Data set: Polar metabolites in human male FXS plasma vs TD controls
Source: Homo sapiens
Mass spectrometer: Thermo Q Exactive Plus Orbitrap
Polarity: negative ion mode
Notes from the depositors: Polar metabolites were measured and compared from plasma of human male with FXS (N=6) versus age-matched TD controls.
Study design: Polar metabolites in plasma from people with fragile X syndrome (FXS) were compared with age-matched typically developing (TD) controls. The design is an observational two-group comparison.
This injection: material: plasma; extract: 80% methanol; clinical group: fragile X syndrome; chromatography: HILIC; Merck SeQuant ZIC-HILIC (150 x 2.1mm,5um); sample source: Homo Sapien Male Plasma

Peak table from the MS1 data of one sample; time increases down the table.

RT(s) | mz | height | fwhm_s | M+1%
188 | 386.955 | 7.2e4 | 16 | -
189 | 202.050 | 4.7e5 | 17 | -
189 | 79.956 | 4.0e5 | 14 | -
189 | 130.065 | 1.4e5 | 17 | -
189 | 138.019 | 1.2e5 | 179 | -
189 | 100.984 | 8.6e4 | 17 | -
189 | 308.978 | 7.0e4 | 12 | -
189 | 273.146 | 6.4e4 | 42 | -
189 | 367.159 | 4.8e5 | 6 | -
189 | 556.326 | 3.1e5 | 5 | 27
189 | 580.327 | 2.7e5 | 6 | -
189 | 448.307 | 1.6e5 | 6 | -
189 | 409.236 | 1.4e5 | 6 | -
189 | 433.236 | 1.2e5 | 6 | -
191 | 206.976 | 7.7e4 | 6 | -
192 | 130.929 | 6.8e5 | 13 | -
192 | 86.939 | 2.4e5 | 14 | -
192 | 273.108 | 7.9e4 | 16 | -
192 | 95.013 | 7.6e4 | 73 | -
194 | 119.043 | 7.7e4 | 6 | -
194 | 132.867 | 7.1e4 | 17 | -
195 | 188.071 | 3.5e5 | 19 | -
195 | 152.985 | 1.2e5 | 11 | -
195 | 187.073 | 7.8e4 | 29 | -
195 | 205.984 | 7.8e4 | 7 | -
195 | 115.029 | 7.4e4 | 11 | -
195 | 94.976 | 7.0e4 | 11 | -
195 | 178.073 | 6.4e4 | 6 | -
196 | 147.030 | 1.9e5 | 27 | -
196 | 108.044 | 1.7e5 | 89 | -
196 | 260.509 | 1.1e5 | 14 | -
196 | 79.029 | 9.0e4 | 7 | -
196 | 170.081 | 8.9e4 | 40 | -
196 | 158.054 | 8.7e4 | 30 | -
196 | 218.104 | 7.4e4 | 11 | -
196 | 192.077 | 6.9e4 | 11 | -
196 | 118.903 | 6.5e4 | 6 | -
196 | 149.986 | 6.5e4 | 9 | -
198 | 227.997 | 3.8e5 | 11 | 6
198 | 240.979 | 1.2e5 | 4 | -
198 | 107.060 | 7.2e4 | 7 | -
198 | 184.008 | 6.8e4 | 9 | -
198 | 222.991 | 1.9e5 | 8 | -
199 | 345.520 | 1.6e5 | 31 | -
199 | 439.071 | 1.2e5 | 16 | -
199 | 172.051 | 8.6e4 | 10 | -
199 | 107.049 | 7.8e4 | 17 | -
199 | 153.066 | 7.1e4 | 17 | -
199 | 307.119 | 6.8e4 | 22 | -
200 | 260.007 | 3.9e5 | 14 | -
201 | 222.078 | 8.9e4 | 11 | -
202 | 116.927 | 7.1e5 | 159 | -
202 | 218.996 | 3.4e5 | 13 | -
202 | 541.266 | 1.4e5 | 37 | -
202 | 216.033 | 8.6e4 | 9 | -
202 | 167.045 | 6.3e4 | 7 | -
204 | 176.038 | 3.3e5 | 20 | -
204 | 79.956 | 1.6e5 | 20 | -
204 | 174.961 | 7.2e4 | 24 | -
204 | 331.061 | 6.3e4 | 14 | -
205 | 110.035 | 5.1e5 | 59 | -
205 | 151.050 | 4.8e5 | 20 | -
205 | 114.018 | 4.4e5 | 131 | -
205 | 108.055 | 3.2e5 | 70 | -
205 | 111.055 | 2.7e5 | 81 | -
205 | 176.082 | 1.2e5 | 7 | -
205 | 104.024 | 1.2e5 | 19 | -
205 | 106.048 | 9.5e4 | 20 | -
205 | 84.019 | 9.4e4 | 9 | -
205 | 125.071 | 8.9e4 | 14 | -
205 | 84.027 | 8.7e4 | 9 | -
205 | 212.057 | 8.7e4 | 23 | -
205 | 692.047 | 7.7e4 | 26 | 34
205 | 106.036 | 7.4e4 | 6 | -
205 | 149.994 | 7.0e4 | 7 | -
205 | 84.044 | 6.7e4 | 11 | -
206 | 183.066 | 3.2e5 | 27 | -
206 | 158.054 | 9.6e4 | 16 | -
206 | 175.024 | 8.8e4 | 32 | -
206 | 154.061 | 8.4e4 | 16 | -
206 | 189.041 | 7.2e4 | 16 | -
206 | 105.018 | 7.2e4 | 14 | -
208 | 220.976 | 3.3e5 | 11 | 6
208 | 213.005 | 9.7e4 | 7 | -
208 | 94.982 | 6.4e4 | 9 | -
209 | 241.144 | 2.4e5 | 36 | 20
209 | 312.173 | 2.2e5 | 161 | -
209 | 174.128 | 1.4e5 | 22 | -
209 | 140.034 | 1.0e5 | 75 | -
209 | 239.092 | 1.0e5 | 31 | -
209 | 155.045 | 8.2e4 | 23 | -
209 | 153.066 | 7.9e4 | 14 | -
209 | 294.179 | 7.5e4 | 164 | -
209 | 763.561 | 6.9e4 | 6 | -
209 | 220.101 | 6.9e4 | 32 | -
209 | 90.026 | 6.8e4 | 26 | -
209 | 288.909 | 6.4e4 | 26 | -
211 | 108.019 | 5.3e5 | 59 | -
211 | 97.039 | 2.8e5 | 81 | -
211 | 137.046 | 1.3e5 | 23 | -
